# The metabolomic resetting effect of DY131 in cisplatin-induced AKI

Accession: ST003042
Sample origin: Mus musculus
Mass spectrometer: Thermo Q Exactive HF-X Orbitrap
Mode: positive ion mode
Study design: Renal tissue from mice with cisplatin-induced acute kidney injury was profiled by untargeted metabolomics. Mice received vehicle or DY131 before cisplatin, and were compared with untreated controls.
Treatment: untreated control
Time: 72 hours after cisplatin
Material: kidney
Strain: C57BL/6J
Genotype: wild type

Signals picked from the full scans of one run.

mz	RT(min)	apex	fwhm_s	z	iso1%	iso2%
193.1	3.89	6.9e4	10	-	-	-
200.1	3.89	5.4e4	9	-	-	-
179.1	3.89	2.4e4	6	-	-	-
84.1	3.90	3.0e5	25	-	-	-
177.1	3.90	1.5e5	10	-	-	-
135.6	3.90	7.8e4	9	-	-	-
256.3	3.90	6.2e4	9	-	-	-
135.1	3.90	4.4e4	4	-	-	-
194.2	3.92	7.4e4	12	-	-	-
214.1	3.93	2.9e5	30	-	-	-
170.1	3.93	2.2e5	5	-	-	-
560.2	3.93	2.0e5	9	-	-	-
188.1	3.93	9.1e4	5	-	-	-
116.1	3.95	3.0e5	5	-	-	-
94.0	3.95	1.8e5	5	-	-	-
125.1	3.95	1.1e5	69	-	-	-
377.1	3.96	1.1e5	4	-	-	-
309.0	3.96	1.0e5	11	-	-	-
734.6	3.96	8.5e4	10	-	-	-
265.1	3.96	7.3e4	15	-	-	-
85.1	3.96	5.9e4	15	-	-	-
332.1	3.98	2.8e5	10	-	-	-
556.1	3.98	2.3e5	5	-	-	-
379.1	3.98	1.6e5	5	-	-	-
575.1	3.99	1.5e5	9	-	-	-
199.1	4.01	3.4e5	4	-	-	-
497.3	4.01	8.3e4	5	-	-	-
225.1	4.01	8.3e4	5	-	-	-
216.1	4.01	7.8e4	6	-	-	-
212.1	4.01	5.1e4	19	-	-	-
102.1	4.02	2.9e5	61	-	-	-
226.2	4.02	2.2e5	20	-	-	-
177.1	4.02	1.5e5	17	-	-	-
140.1	4.02	1.0e5	17	-	-	-
252.1	4.02	1.0e5	5	-	-	-
211.0	4.02	9.6e4	6	-	-	-
187.1	4.02	4.8e4	47	-	-	-
160.1	4.04	2.4e5	4	-	-	-
184.0	4.04	2.8e4	15	-	-	-
83.1	4.05	2.1e5	25	-	-	-
225.2	4.05	5.6e4	6	-	-	-
176.1	4.05	4.7e4	15	-	-	-
101.1	4.07	2.0e5	62	-	-	-
162.1	4.07	6.0e4	13	-	-	-
314.1	4.07	5.9e4	6	-	-	-
139.1	4.07	4.9e4	8	-	-	-
276.1	4.08	6.6e4	9	-	-	-
164.1	4.08	3.3e4	17	-	-	-
419.3	4.08	2.5e4	6	-	-	-
322.2	4.10	3.1e4	13	-	-	-
135.6	4.11	8.0e4	13	-	-	-
82.1	4.11	2.6e4	15	-	-	-
272.1	4.13	7.1e4	30	-	-	-
242.1	4.13	3.0e4	6	-	-	-
148.0	4.14	1.4e5	10	-	-	-
198.1	4.14	8.6e4	5	-	-	-
252.2	4.14	6.9e4	15	-	-	-
782.6	4.16	2.2e5	6	1	45	-
268.1	4.16	1.9e5	22	-	-	-
758.6	4.16	1.5e5	7	1	52	-
191.0	4.16	1.2e5	7	-	-	-
810.6	4.16	1.0e5	5	-	-	-
108.1	4.16	9.8e4	34	-	-	-
834.6	4.16	7.2e4	3	-	-	-
818.6	4.16	5.9e4	5	1	58	-
330.2	4.16	3.8e4	7	-	-	-
163.1	4.18	8.9e4	24	-	-	-
295.1	4.18	6.0e4	11	-	-	-
81.0	4.18	3.8e4	27	-	-	-
287.1	4.19	9.5e4	4	-	-	-
221.1	4.19	7.0e4	16	-	-	-
202.1	4.19	6.2e4	5	-	-	-
217.1	4.19	1.7e4	19	-	-	-
131.1	4.21	3.3e5	5	-	-	-
190.0	4.21	2.8e5	5	-	-	-
220.1	4.21	2.6e5	4	-	-	-
203.1	4.21	1.2e5	4	-	-	-
255.1	4.21	4.1e4	15	-	-	-
257.1	4.21	2.8e4	7	-	-	-
599.5	4.21	2.8e4	6	-	-	-
251.1	4.21	2.3e4	7	-	-	-
218.1	4.21	1.3e4	7	-	-	-
309.2	4.22	3.1e4	20	-	-	-
273.1	4.22	2.7e4	6	-	-	-
219.1	4.22	2.7e4	13	-	-	-
359.1	4.22	2.1e4	10	-	-	-
242.1	4.24	3.2e4	9	-	-	-
419.3	4.24	1.8e4	7	-	-	-
142.1	4.25	2.2e5	34	-	-	-
271.1	4.25	1.5e5	14	-	-	-
180.1	4.25	5.8e4	17	-	-	-
280.1	4.25	4.2e4	7	-	-	-
157.1	4.27	5.8e4	24	-	-	-
175.0	4.28	1.4e5	17	-	-	-
105.1	4.28	3.5e4	22	-	-	-
339.0	4.28	2.6e4	7	-	-	-
117.1	4.30	5.0e4	11	-	-	-
233.1	4.30	2.3e4	9	-	-	-
193.1	4.32	9.7e4	26	-	-	-
230.1	4.32	6.6e4	5	-	-	-
283.1	4.32	3.9e4	17	-	-	-
150.1	4.33	2.5e5	6	-	-	-
162.1	4.33	8.7e4	10	-	-	-
355.1	4.35	3.1e5	5	-	-	-
184.1	4.35	3.0e5	6	-	-	-
169.1	4.35	2.7e5	62	-	-	-
570.3	4.35	2.1e5	4	-	-	-
256.1	4.35	1.5e5	11	-	-	-
214.1	4.35	1.5e5	11	-	-	-
259.1	4.35	1.2e5	6	-	-	-
143.1	4.35	6.7e4	21	-	-	-
282.0	4.35	5.1e4	7	-	-	-
160.1	4.35	4.8e4	4	-	-	-
83.1	4.36	2.0e5	39	-	-	-
793.6	4.36	1.2e5	15	-	-	-
263.1	4.36	7.2e4	5	-	-	-
120.1	4.36	7.1e4	32	-	-	-
287.1	4.36	4.9e4	10	-	-	-
107.0	4.36	4.3e4	30	-	-	-
179.1	4.36	3.7e4	30	-	-	-
479.3	4.36	3.5e4	5	-	-	-
106.1	4.36	3.1e4	14	-	-	-
335.1	4.36	3.1e4	9	-	-	-
294.1	4.36	2.7e4	11	-	-	-
303.1	4.38	1.3e5	8	-	-	-
201.0	4.38	6.0e4	20	-	-	-
314.1	4.38	5.0e4	9	-	-	-
211.1	4.38	4.5e4	12	-	-	-
239.1	4.38	2.2e4	18	-	-	-
174.1	4.39	1.6e5	6	-	-	-
645.3	4.39	1.3e5	5	1	37	-
374.3	4.39	6.4e4	5	-	-	-
185.0	4.39	6.3e4	24	-	-	-
298.1	4.41	3.3e5	52	-	-	-
126.1	4.41	3.1e5	25	-	-	-
258.1	4.41	1.8e5	4	-	-	-
603.3	4.41	1.7e5	4	1	35	-
638.3	4.41	1.2e5	4	1	34	-
643.3	4.41	7.4e4	6	-	-	-
188.1	4.41	6.9e4	6	-	-	-
313.2	4.41	6.8e4	15	-	-	-
279.2	4.41	6.2e4	11	-	-	-
659.3	4.41	4.9e4	4	-	-	-
91.1	4.41	3.0e4	10	-	-	-
196.0	4.42	2.6e5	42	-	-	-
162.1	4.42	6.8e4	8	-	-	-
154.0	4.42	5.8e4	20	-	-	-
288.2	4.42	5.6e4	5	-	-	-
164.1	4.42	3.1e4	23	-	-	-
251.1	4.42	2.4e4	18	-	-	-
113.1	4.44	2.9e5	29	-	-	-
88.1	4.44	2.8e5	4	-	-	-
202.1	4.44	2.4e5	20	-	-	-
226.2	4.44	1.4e5	7	-	-	-
163.1	4.44	1.4e5	7	-	-	-
151.1	4.44	9.9e4	14	-	-	-
185.1	4.44	9.8e4	9	-	-	-
117.1	4.44	7.6e4	9	-	-	-
270.1	4.44	3.0e4	4	-	-	-
85.1	4.46	1.9e5	17	-	-	-
97.1	4.46	1.3e5	62	-	-	-
281.1	4.46	7.8e4	35	-	-	-
255.2	4.46	7.5e4	11	-	-	-
161.0	4.46	5.5e4	35	-	-	-
278.1	4.46	4.8e4	15	-	-	-
176.1	4.46	4.2e4	4	-	-	-
304.1	4.46	4.1e4	6	-	-	-
419.3	4.46	3.0e4	25	-	-	-
129.1	4.47	2.8e5	22	-	-	-
337.3	4.47	1.4e5	3	1	18	-
229.2	4.47	9.2e4	8	-	-	-
548.3	4.47	5.8e4	4	-	-	-
288.2	4.47	5.7e4	5	-	-	-
524.3	4.47	3.7e4	11	-	-	-
209.2	4.47	3.6e4	10	-	-	-
262.1	4.47	3.3e4	8	-	-	-
139.1	4.49	3.0e5	6	-	-	-
792.6	4.49	2.2e5	16	-	-	-
782.6	4.49	1.4e5	16	-	-	-
758.6	4.49	1.2e5	10	-	-	-
190.1	4.49	1.2e5	5	-	-	-
252.2	4.49	8.9e4	5	-	-	-
234.1	4.49	6.8e4	8	-	-	-
231.1	4.49	5.9e4	10	-	-	-
250.1	4.49	5.2e4	24	-	-	-
238.1	4.49	4.1e4	12	-	-	-
274.1	4.49	3.4e4	5	-	-	-
343.2	4.49	1.3e4	10	-	-	-
266.1	4.50	2.6e5	5	-	-	-
94.1	4.50	2.1e5	5	-	-	-
760.6	4.50	5.5e4	13	-	-	-
82.1	4.50	5.1e4	28	-	-	-
302.1	4.50	2.7e4	7	-	-	-
226.2	4.52	1.2e5	8	-	-	-
313.3	4.52	5.7e4	4	-	-	-
198.1	4.52	4.0e4	26	-	-	-
326.1	4.52	3.2e4	4	-	-	-
498.3	4.53	1.5e5	4	1	22	-
280.1	4.53	8.9e4	8	-	-	-
621.3	4.53	5.6e4	5	-	-	-
